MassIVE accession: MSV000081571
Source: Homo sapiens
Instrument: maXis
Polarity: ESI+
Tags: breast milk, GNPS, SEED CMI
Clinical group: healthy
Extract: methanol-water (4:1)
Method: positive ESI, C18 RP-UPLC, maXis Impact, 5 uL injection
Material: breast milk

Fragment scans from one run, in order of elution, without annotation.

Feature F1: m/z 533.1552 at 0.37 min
182.0333 11, 191.0390 42, 200.0431 29, 242.0548 5, 261.0276 8, 263.0601 22, 272.0648 50, 273.0641 3, 279.0381 12, 281.0698 21, 321.0473 14, 332.0851 8, 344.0853 10, 353.0907 42, 362.0964 100, 363.0584 4, 363.1003 9, 381.0709 5

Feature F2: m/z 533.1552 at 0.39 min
182.0319 18, 191.0379 34, 200.0440 18, 242.0524 5, 261.0272 8, 263.0590 22, 272.0638 36, 273.0701 5, 279.0382 10, 281.0705 26, 321.0508 20, 332.0853 7, 344.0871 9, 353.0923 50, 362.0971 100, 363.0536 4, 363.0980 7, 381.0715 5

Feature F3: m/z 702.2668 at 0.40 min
145.0498 15, 163.0601 39, 263.0571 3, 272.0632 10, 281.0692 6, 325.1128 19, 343.1229 6, 353.0911 15, 362.0964 100, 363.0975 6, 365.1045 12

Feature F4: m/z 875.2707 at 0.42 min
353.0909 4, 362.0959 100, 363.0997 8, 533.1537 12, 533.6566 5

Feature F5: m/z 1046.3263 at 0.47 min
163.0611 6, 325.1105 4, 362.0962 100, 363.0994 7, 365.1058 14, 533.1527 41, 533.6532 17, 534.1556 6

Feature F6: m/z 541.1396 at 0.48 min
85.0270 14, 127.0370 11, 174.9693 9, 216.9835 13, 228.9767 18, 240.9798 10, 261.0220 9, 271.0419 23, 276.9992 100, 279.0368 9, 294.0173 8, 319.0130 9, 337.0211 13, 338.0346 8, 370.0753 17, 379.0315 23, 397.0372 50, 398.0399 12

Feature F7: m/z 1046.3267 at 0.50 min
163.0585 4, 325.1133 5, 353.0866 3, 362.0963 100, 363.0987 7, 365.1045 14, 533.1541 43, 533.6565 15, 534.1558 7

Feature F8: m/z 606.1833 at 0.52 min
191.0378 20, 200.0433 8, 263.0596 15, 264.0659 27, 272.0654 19, 279.0431 9, 281.0800 13, 321.0524 10, 323.0830 8, 336.0888 8, 345.0983 14, 353.0919 45, 354.0947 9, 362.0965 100, 363.0955 16, 365.1099 8, 435.1249 29, 437.1230 8

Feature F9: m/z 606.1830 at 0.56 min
182.0317 15, 191.0362 20, 200.0433 28, 255.0600 11, 263.0593 19, 264.0655 37, 272.0616 43, 273.0358 7, 273.0722 12, 281.0692 37, 321.0499 12, 344.0861 12, 353.0899 40, 362.0966 100, 363.0991 23, 366.1020 6, 381.0757 9, 435.1254 26

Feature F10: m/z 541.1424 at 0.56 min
127.0379 13, 145.0475 16, 163.0600 12, 198.9669 18, 226.9870 14, 234.9864 11, 240.9767 13, 271.0448 22, 276.9994 100, 278.0046 26, 288.9978 15, 295.0122 43, 307.0123 17, 337.0206 28, 371.0938 10, 379.0329 58, 395.0440 9, 397.0406 77

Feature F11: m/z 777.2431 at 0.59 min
272.0602 7, 273.0670 3, 277.0085 5, 344.0845 4, 353.0904 24, 362.0951 77, 363.0970 5, 365.1083 5, 397.0421 6, 398.0475 3, 415.0032 4, 426.1239 7, 433.0295 9, 435.0195 3, 435.1254 100, 436.1341 12, 437.1168 7, 471.0744 4

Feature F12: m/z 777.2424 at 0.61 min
264.0663 11, 264.1072 3, 272.9653 4, 273.0647 3, 277.0013 8, 281.0727 9, 345.0956 4, 353.0933 24, 362.0973 71, 397.0486 11, 415.0526 5, 427.1229 5, 433.0196 19, 434.0225 7, 435.0129 6, 435.1272 100, 436.1273 16, 518.6172 4

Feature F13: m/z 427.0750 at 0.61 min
161.0099 5, 170.9927 11, 177.0110 5, 179.0206 5, 189.0092 6, 195.0196 8, 200.0435 7, 201.0094 15, 213.0074 7, 219.0141 5, 231.0402 7, 237.0255 9, 261.0288 65, 262.0385 7, 279.0380 100, 280.0402 9, 297.0464 7, 321.0508 15

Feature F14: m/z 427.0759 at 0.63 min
152.9820 8, 158.9945 9, 161.0145 9, 170.9964 17, 177.0059 8, 185.0106 14, 189.0059 14, 201.0071 11, 203.0204 19, 213.0073 15, 219.0082 9, 237.0273 17, 261.0278 78, 262.0494 8, 263.0280 8, 279.0386 100, 280.0394 8, 297.0518 11

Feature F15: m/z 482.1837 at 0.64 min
97.0263 6, 140.0216 8, 140.0678 100, 141.0638 6, 177.0300 5, 179.0156 7, 187.0135 6, 189.0089 5, 200.0468 7, 207.0257 16, 241.9833 7, 244.9665 6, 261.0291 16, 277.0036 8, 288.9629 5, 363.0876 7

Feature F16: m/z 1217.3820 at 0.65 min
325.1385 4, 343.1264 12, 344.1277 8, 362.0972 100, 363.0946 4, 364.0928 7, 365.1019 18, 529.1201 6, 533.1541 85, 533.6580 41, 534.1568 6, 591.1141 5, 704.2070 10, 704.7094 8, 705.2204 7, 709.1954 4, 876.2976 7, 877.3049 7

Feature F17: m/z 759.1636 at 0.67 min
261.0295 29, 279.0396 18, 280.0456 8, 289.0166 9, 297.0533 8, 321.0500 68, 322.0663 13, 381.0671 9, 393.0693 9, 417.0423 37, 419.0411 13, 435.0551 46, 437.0545 13, 483.0983 100, 484.1124 7, 485.1019 14, 603.1456 39, 604.1533 11

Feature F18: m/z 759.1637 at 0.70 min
261.0267 18, 279.0382 39, 321.0481 57, 322.0509 11, 393.0698 11, 400.0579 9, 417.0463 22, 419.0498 11, 435.0585 49, 436.0534 14, 437.0663 22, 441.0884 8, 443.0909 8, 483.1016 100, 484.1158 11, 489.0501 7, 603.1401 51, 604.1488 7

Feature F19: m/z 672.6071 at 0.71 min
173.1171 6, 191.0397 22, 200.0474 14, 242.0540 18, 261.0238 9, 263.0663 11, 272.0652 39, 279.0436 9, 281.0709 18, 321.0489 19, 344.0870 7, 353.0925 67, 354.1084 9, 362.0954 100, 363.0913 11, 365.1201 7, 483.0965 7, 622.0344 8

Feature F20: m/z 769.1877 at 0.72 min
185.0120 8, 254.0493 9, 261.0255 12, 279.0407 44, 307.0277 14, 321.0494 28, 322.0475 10, 365.1099 22, 367.1129 9, 393.0816 16, 394.0735 17, 405.0484 9, 427.0791 37, 428.0683 10, 483.1047 100, 484.1077 26, 603.1442 41, 622.0335 34

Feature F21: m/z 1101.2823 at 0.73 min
321.0466 13, 365.1096 11, 417.0438 22, 418.0498 10, 433.0122 8, 435.0556 24, 441.1183 7, 483.0987 31, 511.1592 7, 603.1443 100, 604.1488 25, 605.1484 17, 723.1877 13, 735.2018 7, 759.1700 51, 760.1755 13, 761.1632 29, 762.1703 11

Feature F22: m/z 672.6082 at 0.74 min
182.0315 16, 191.0364 14, 200.0410 12, 203.0387 9, 251.0625 13, 263.0567 27, 272.0646 50, 279.0398 32, 281.0756 33, 321.0479 22, 344.0854 18, 353.0903 48, 362.0989 100, 380.9803 9, 483.1010 13, 552.1279 10, 622.0300 14, 623.0209 9

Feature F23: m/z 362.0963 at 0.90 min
85.0269 44, 97.0304 57, 145.0489 45, 147.0320 40, 161.0255 60, 163.0742 49, 170.0313 77, 170.9961 64, 177.0074 37, 182.0309 100, 189.0056 46, 191.0339 83, 219.0224 63, 237.0308 52, 263.0612 43, 272.0628 54, 279.0382 82, 347.0947 93

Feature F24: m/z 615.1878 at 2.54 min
242.0081 3, 301.0697 17, 337.1062 100, 338.1073 25, 339.1116 9, 483.0325 3

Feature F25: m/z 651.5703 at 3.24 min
110.0684 6, 149.0558 7, 157.1377 6, 162.9885 5, 175.1150 6, 308.9486 7, 319.0294 6, 337.1060 100, 338.1061 18, 369.0536 8, 406.4759 6, 413.0163 6, 445.1416 6, 452.2010 6, 520.9631 6, 532.8696 11, 602.0459 8, 622.0280 6

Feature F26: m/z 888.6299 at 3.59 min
120.0801 30, 136.9878 8, 148.0905 7, 183.1493 25, 189.1234 13, 191.1173 14, 211.1440 10, 240.1354 9, 286.1750 100, 287.1826 13, 385.2455 7, 532.5870 8, 561.3198 8, 622.0254 12, 687.3152 7, 860.3848 8, 868.9144 8, 886.1266 13

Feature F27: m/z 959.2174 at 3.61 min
183.1488 29, 189.1216 9, 211.1439 23, 212.1495 5, 286.1761 100, 287.1801 28, 385.2502 4, 825.8745 4, 858.4075 6, 858.6591 6, 858.9017 8, 859.4153 3, 888.4304 4

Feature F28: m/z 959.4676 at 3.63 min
143.1196 3, 183.1484 30, 184.1483 6, 189.1250 7, 211.1431 25, 286.1762 100, 287.1789 18, 385.2448 8, 858.3998 8, 858.9252 4, 859.9041 4, 888.1981 4, 955.7505 4

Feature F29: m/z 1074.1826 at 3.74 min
183.1497 16, 211.1422 12, 286.1756 100, 287.1782 13, 288.1861 4, 385.2408 4, 386.2510 4, 518.7631 4, 774.9945 3, 813.0406 3, 845.7101 3, 846.7065 3, 888.0936 5, 902.0710 4, 940.4475 4, 978.7849 6, 979.1468 3

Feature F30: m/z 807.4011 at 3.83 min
71.0700 9, 159.1227 13, 183.1481 26, 185.2024 9, 187.1007 13, 211.1466 27, 286.1772 100, 287.1779 16, 302.1297 13, 333.0622 10, 380.8500 9, 385.2467 16, 413.0041 8, 430.1427 8, 430.6574 8, 529.1748 9, 572.3218 10, 716.8489 10

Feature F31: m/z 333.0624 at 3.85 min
105.0338 54, 116.9881 9, 132.9518 9, 149.0167 7, 149.0590 100, 150.0663 14, 191.0559 7, 206.9436 7, 209.0443 7, 212.9775 8, 219.0656 7, 235.0843 7, 247.0875 7, 250.9494 11, 278.8455 7, 306.1818 7, 331.2853 9, 333.0648 60

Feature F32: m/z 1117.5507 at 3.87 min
183.1429 8, 211.1416 25, 286.1745 100, 286.2171 8, 287.1813 23, 311.0765 9, 333.0626 9, 355.0383 10, 385.2589 9, 686.4058 9, 774.3457 8, 861.5524 8, 916.4795 14, 925.4145 9, 974.4626 34, 974.9828 20, 1080.0378 10, 1117.5580 28

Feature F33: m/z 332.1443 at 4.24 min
95.0145 9, 105.0315 37, 149.0586 100, 150.0671 13, 154.9411 6, 154.9664 7, 200.1163 7, 202.9251 6, 231.0009 6, 234.9309 6, 239.9272 6, 245.9250 6, 250.9615 5, 255.1077 7, 260.0592 7, 274.8900 6, 310.9133 9, 330.2065 6

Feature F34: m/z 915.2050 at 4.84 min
159.0929 29, 183.1538 23, 184.1579 12, 198.1186 15, 211.1446 37, 226.1174 100, 227.1753 15, 323.1770 13, 327.1630 14, 355.2336 17, 436.2550 25, 483.2953 12, 511.2840 16, 568.8298 12, 573.3253 14, 604.3292 17, 624.3660 16, 697.3668 17

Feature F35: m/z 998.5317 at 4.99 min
115.0862 18, 169.1314 24, 183.1494 44, 197.1273 21, 198.1236 29, 200.1365 20, 211.1423 47, 226.1180 100, 227.1008 17, 245.1276 19, 268.1652 24, 327.1689 18, 340.1604 23, 410.2410 19, 436.2529 28, 453.2466 19, 578.3022 24, 716.3547 23

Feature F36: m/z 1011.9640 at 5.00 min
136.0742 21, 138.0514 21, 183.1488 47, 197.1262 23, 211.1435 62, 226.1187 100, 227.1168 23, 268.1643 26, 318.1467 21, 323.1733 19, 325.1874 22, 354.1782 18, 410.2456 20, 436.2565 23, 453.2392 26, 511.2862 21, 598.3044 23, 716.3674 26

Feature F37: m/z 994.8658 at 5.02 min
115.0842 19, 169.1308 22, 183.1476 41, 198.1223 23, 211.1435 37, 226.1173 100, 226.1522 16, 268.1627 22, 323.1705 19, 327.1646 20, 354.1749 17, 410.2373 24, 436.2567 21, 453.2443 21, 500.2834 16, 624.3643 18, 629.3242 18, 716.3526 17

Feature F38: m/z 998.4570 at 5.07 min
169.0968 17, 183.1482 48, 197.1283 15, 198.1243 24, 211.1430 43, 226.1183 100, 227.1181 15, 245.1281 16, 261.1220 16, 268.1654 22, 282.1825 14, 323.1735 31, 410.2376 16, 436.2492 19, 453.2484 17, 500.2812 13, 578.3231 14, 776.4668 20

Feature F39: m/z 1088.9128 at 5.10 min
169.0982 15, 183.1482 24, 198.1226 12, 211.1420 31, 226.1177 100, 227.1035 17, 245.1256 13, 323.1725 16, 339.2023 13, 340.1659 12, 396.2199 13, 410.2380 20, 422.2456 13, 436.2543 26, 437.2258 16, 453.2375 15, 511.2844 16, 566.3327 13

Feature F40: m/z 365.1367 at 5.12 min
102.9506 4, 113.0376 6, 168.0286 5, 183.0638 9, 201.0857 8, 203.0918 9, 215.0248 4, 218.9781 6, 219.0909 33, 237.1009 100, 238.1090 22, 241.0969 5, 255.1130 15, 255.1541 6, 256.9262 5, 283.8912 5, 285.1703 4, 289.0700 9

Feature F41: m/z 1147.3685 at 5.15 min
155.1174 25, 169.1334 20, 183.1492 42, 197.1289 22, 203.1218 44, 211.1446 42, 226.1178 100, 226.1529 18, 231.1155 18, 323.1698 25, 327.1658 25, 436.2532 40, 470.2437 17, 511.2894 31, 598.3040 26, 624.3698 33, 1059.6139 17, 1143.6509 21

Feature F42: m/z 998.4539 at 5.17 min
169.1340 22, 183.1488 78, 197.1299 23, 198.1240 44, 211.1413 80, 226.1183 100, 226.1519 38, 233.1280 22, 245.1347 29, 261.1207 23, 268.1289 24, 323.1659 42, 327.1655 22, 354.1774 44, 436.2560 27, 453.2488 33, 470.2426 33, 624.3768 30

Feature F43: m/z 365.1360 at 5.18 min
84.9559 6, 142.0585 5, 158.9272 7, 179.1417 7, 183.0678 10, 191.9899 6, 201.0814 14, 219.0896 17, 237.1020 100, 238.1050 11, 255.1094 17, 256.1097 8, 260.9220 7, 295.8199 6, 317.1143 7, 326.8327 6, 345.2411 6, 363.1425 6

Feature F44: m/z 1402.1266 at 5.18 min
183.1508 36, 211.1434 35, 226.1168 100, 231.1207 16, 309.1585 16, 323.1688 25, 327.1632 35, 339.2066 21, 389.1668 17, 436.2513 48, 470.2466 21, 487.2740 14, 511.2871 18, 598.2993 31, 624.3722 17, 663.4083 18, 1059.6421 16, 1283.0531 15

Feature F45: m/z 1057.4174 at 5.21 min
155.1159 28, 183.1486 51, 197.1282 25, 198.1232 27, 203.1207 34, 205.1196 20, 211.1433 44, 226.1179 100, 226.1533 21, 245.1273 17, 323.1702 24, 354.1779 21, 436.2534 28, 453.2478 17, 511.2837 19, 598.3028 17, 697.3636 16, 836.5240 16

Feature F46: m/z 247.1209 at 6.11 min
105.0068 21, 108.0810 17, 146.9972 12, 147.0887 13, 165.0085 13, 179.0173 16, 180.9897 14, 185.0719 13, 187.0230 12, 188.0645 13, 195.1167 13, 211.1026 30, 212.0640 15, 215.0986 13, 229.1144 50, 230.1187 32, 232.0899 14, 247.1213 100

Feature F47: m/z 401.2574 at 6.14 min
169.0510 8, 198.9785 6, 206.9918 7, 229.1137 10, 247.1180 60, 248.1272 10, 249.1539 11, 258.3195 6, 265.1325 100, 266.1318 16, 283.1406 15, 309.1791 6, 325.1654 8, 339.3122 6, 349.0860 7, 367.0452 6, 385.2903 6, 393.0580 7

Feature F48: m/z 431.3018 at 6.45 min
109.1026 10, 112.0271 22, 131.0002 30, 149.0125 39, 167.0214 58, 203.1103 30, 223.0491 100, 239.1302 14, 257.1429 31, 257.2108 14, 275.1530 96, 276.1566 12, 293.1634 48, 294.1945 39, 294.6963 10, 331.1776 72, 349.1884 90, 350.1925 13

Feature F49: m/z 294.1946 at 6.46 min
95.0839 7, 97.1004 5, 109.0992 12, 113.0011 5, 118.9981 6, 131.0019 37, 134.9963 8, 149.0102 41, 167.0211 60, 185.0298 5, 223.0464 13, 224.0531 5, 239.1329 30, 257.1440 38, 257.2097 5, 275.1527 100, 276.1557 12, 277.1586 5

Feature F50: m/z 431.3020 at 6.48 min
131.0036 44, 149.0117 49, 167.0225 50, 183.1759 14, 203.1104 47, 223.0469 100, 224.0496 17, 239.1321 26, 257.1418 31, 257.2125 20, 275.1515 72, 276.1561 24, 293.1631 23, 294.1928 43, 294.7016 16, 331.1792 62, 349.1903 100, 350.1928 20

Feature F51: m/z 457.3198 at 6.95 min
239.1313 14, 257.1429 22, 275.1530 100, 276.1562 14, 277.1874 6, 293.1626 49, 294.1668 5, 311.1740 5

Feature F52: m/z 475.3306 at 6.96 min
239.1320 13, 240.1332 3, 257.1418 15, 258.1480 3, 275.1528 100, 276.1552 11, 293.1635 41, 294.1630 5, 311.1707 7, 457.3192 3

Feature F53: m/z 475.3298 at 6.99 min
239.1327 9, 240.1333 3, 257.1425 22, 258.1487 5, 275.1528 100, 276.1565 16, 293.1624 45, 294.1689 5, 311.1765 5

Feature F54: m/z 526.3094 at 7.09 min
85.1014 7, 98.9831 16, 124.9368 7, 125.0019 7, 155.0074 6, 167.9809 9, 184.0739 36, 250.9977 6, 268.2770 9, 280.3097 7, 285.2767 10, 341.3058 100, 342.3069 31, 354.2942 11, 355.2913 9, 465.2413 45, 466.2481 10, 483.2487 9

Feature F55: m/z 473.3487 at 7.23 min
112.0299 11, 149.0110 21, 167.0223 37, 217.1270 33, 223.0488 57, 226.1340 17, 267.1624 18, 285.1740 26, 285.2408 10, 303.1848 100, 304.1859 24, 321.1955 25, 322.2251 38, 322.7297 12, 359.2103 66, 360.2142 10, 377.2221 42, 378.2214 17

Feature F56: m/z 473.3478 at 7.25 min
112.0294 12, 149.0116 35, 167.0210 43, 217.1279 47, 223.0500 82, 267.1595 25, 285.1721 33, 285.2423 11, 303.1849 100, 304.1839 24, 321.1884 17, 322.2251 59, 322.7265 15, 359.2104 74, 360.2125 12, 377.2220 65, 378.2260 11, 473.3459 37

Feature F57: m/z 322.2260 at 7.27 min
116.9850 7, 130.9996 8, 149.0133 17, 149.0343 6, 167.0208 21, 178.9796 9, 223.0489 15, 224.0613 8, 267.1679 16, 268.1818 6, 281.1179 6, 285.1715 45, 286.1819 6, 301.1215 6, 301.1665 14, 303.1857 100, 304.1887 23, 305.1847 7

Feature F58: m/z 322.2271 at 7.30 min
100.9897 12, 111.1211 8, 112.0287 11, 131.0025 8, 149.0096 25, 167.0219 68, 213.0044 8, 213.0471 8, 223.0503 16, 267.1609 14, 283.1591 15, 285.1769 33, 301.1730 13, 303.1837 100, 303.2347 13, 304.1869 17, 305.1863 11, 307.1787 8

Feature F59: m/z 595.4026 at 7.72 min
317.1789 89, 318.1823 16, 335.1892 100, 336.1919 27, 337.1969 5, 339.2833 3

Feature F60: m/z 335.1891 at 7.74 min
134.9937 10, 140.9825 11, 142.9996 9, 149.0099 10, 157.0166 12, 165.0070 8, 167.0042 9, 167.0261 12, 170.9921 16, 174.9888 26, 185.0095 15, 189.0064 17, 317.1769 68, 318.1788 16, 319.1929 8, 331.1383 10, 333.1609 14, 335.1891 100

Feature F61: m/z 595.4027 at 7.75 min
313.2853 3, 317.1791 79, 318.1830 16, 335.1895 100, 336.1942 21, 337.1969 5, 339.2958 3, 353.1955 3

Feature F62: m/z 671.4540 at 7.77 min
133.0984 4, 317.1794 73, 318.1864 6, 319.1909 20, 335.1868 100, 336.1961 15, 337.2041 44, 338.2106 14, 341.1886 4, 355.2106 16, 369.2113 5, 392.7789 5, 393.2260 9, 394.2419 4, 401.7870 4, 668.4130 5, 669.3239 4, 671.4614 4

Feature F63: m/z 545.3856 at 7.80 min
317.1780 54, 318.1838 9, 335.1898 100, 336.1914 18, 337.1947 4, 353.2007 7

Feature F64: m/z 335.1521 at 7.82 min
131.0015 10, 140.9828 30, 149.0596 16, 153.0027 10, 170.9932 9, 171.0236 11, 174.9923 13, 176.9927 9, 181.0142 11, 185.0092 24, 189.0016 22, 193.0596 9, 217.0739 13, 225.0452 10, 317.1393 10, 317.1788 100, 318.1852 12, 319.1830 13

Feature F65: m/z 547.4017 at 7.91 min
246.9886 3, 293.1808 26, 294.1858 9, 311.1886 89, 312.1913 9, 313.1924 4, 329.1987 100, 330.2018 15, 331.2316 4

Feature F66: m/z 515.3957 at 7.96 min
112.0254 19, 131.0015 8, 149.0122 18, 167.0227 24, 223.0503 61, 231.1438 59, 295.1967 23, 313.2040 38, 313.2734 13, 314.2081 8, 331.2169 100, 332.2195 14, 349.2243 15, 350.2564 64, 350.7617 19, 387.2423 63, 388.2534 12, 405.2512 22

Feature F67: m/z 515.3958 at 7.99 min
112.0280 38, 131.0000 20, 149.0080 32, 167.0210 27, 223.0476 100, 231.1419 36, 295.1959 36, 296.2014 15, 313.2052 40, 313.2725 16, 331.2177 80, 349.2269 23, 350.2567 62, 351.2607 17, 359.2702 17, 387.2404 57, 388.2467 16, 405.2621 34

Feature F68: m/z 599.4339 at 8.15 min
319.1930 28, 320.2012 6, 321.2225 5, 337.2046 100, 338.2072 22, 355.2178 27, 356.2124 3

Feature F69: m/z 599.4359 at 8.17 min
319.1947 28, 320.1994 8, 337.2050 100, 338.2091 19, 355.2150 19, 356.2216 4

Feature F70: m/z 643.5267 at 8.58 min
155.0235 4, 171.0156 5, 184.0762 9, 187.9454 4, 201.0558 4, 233.0196 5, 253.9238 4, 265.0430 5, 274.1201 4, 306.2504 4, 313.8315 4, 337.1083 4, 339.2869 6, 363.1951 3, 382.9331 4, 641.4378 18, 641.9338 12, 643.5300 100

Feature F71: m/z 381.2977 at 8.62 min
130.9995 36, 132.9950 30, 143.0010 26, 149.0092 36, 167.0354 27, 169.0159 25, 170.9948 57, 171.0303 42, 174.9898 61, 181.0504 25, 185.0117 88, 187.0063 45, 189.0056 100, 191.0060 25, 195.0683 23, 199.0286 54, 203.0222 65, 381.2964 28

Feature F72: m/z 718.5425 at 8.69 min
107.0821 8, 109.0993 4, 121.1008 5, 123.1157 4, 135.1211 8, 184.0730 18, 186.0508 5, 239.2496 5, 308.3014 10, 310.1555 5, 313.2800 5, 338.2799 5, 382.2953 4, 404.8050 4, 577.5178 100, 578.5287 34, 579.5320 9, 651.9194 4

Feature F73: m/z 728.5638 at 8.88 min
95.0892 7, 97.0673 5, 175.1471 5, 184.0738 100, 279.2622 5, 292.2983 5, 307.3012 6, 335.2558 5, 337.2737 45, 338.2785 7, 339.2907 10, 340.2953 5, 364.2859 5, 392.2889 9, 542.4917 9, 666.4882 11, 667.4679 5, 725.5515 6

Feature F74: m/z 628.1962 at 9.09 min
223.0640 70, 225.0430 53, 226.0412 14, 268.9768 11, 281.0524 12, 285.0100 44, 299.0623 67, 303.0231 16, 341.0205 24, 355.0711 100, 356.0660 25, 357.0676 17, 359.0271 29, 360.0272 22, 371.1013 13, 372.1083 16, 373.0827 16, 429.0854 13
